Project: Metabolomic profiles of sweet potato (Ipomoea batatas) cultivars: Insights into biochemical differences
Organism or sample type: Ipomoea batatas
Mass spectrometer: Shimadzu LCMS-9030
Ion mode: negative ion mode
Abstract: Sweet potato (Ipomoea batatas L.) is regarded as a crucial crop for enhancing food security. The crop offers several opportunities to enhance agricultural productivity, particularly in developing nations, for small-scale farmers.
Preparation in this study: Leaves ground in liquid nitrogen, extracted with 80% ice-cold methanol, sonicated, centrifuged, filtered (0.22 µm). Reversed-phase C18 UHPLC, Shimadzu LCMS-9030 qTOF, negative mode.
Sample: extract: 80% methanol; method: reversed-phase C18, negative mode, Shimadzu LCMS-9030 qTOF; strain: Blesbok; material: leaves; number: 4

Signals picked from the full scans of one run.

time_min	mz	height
4.02	709.1785	3.2e3
4.02	515.5192	9.1e2
4.02	616.1627	8.5e2
4.02	483.1514	3.4e3
4.02	345.1094	2.9e3
4.02	553.2287	1.9e3
4.02	432.1398	1.4e3
4.02	515.9783	1.2e3
4.02	580.1398	1.0e3
4.02	927.2657	9.0e2
4.02	870.2298	8.2e2
4.03	701.1316	2.2e3
4.03	679.2625	2.0e3
4.03	691.1321	1.4e3
4.03	191.0193	1.0e3
4.03	558.0651	9.6e2
4.03	439.1616	2.0e3
4.03	552.2172	1.8e3
4.03	281.1398	1.7e3
4.03	515.3491	1.5e3
4.03	408.2019	1.1e3
4.03	487.3060	8.5e2
4.03	519.2459	2.3e3
4.03	825.2294	1.1e3
4.03	451.2141	9.6e2
4.03	567.1723	9.1e2
4.03	563.1788	8.4e2
4.03	193.1327	8.3e2
4.04	995.2317	1.9e3
4.04	319.0688	1.9e3
4.04	598.2234	1.5e3
4.04	609.1305	1.4e3
4.04	517.2975	1.2e3
4.04	779.1879	1.1e3
4.04	587.2348	9.9e2
4.04	680.2662	9.7e2
4.04	239.1292	9.4e2
4.04	543.1364	9.0e2
4.04	432.1847	8.4e2
4.04	597.3884	2.4e3
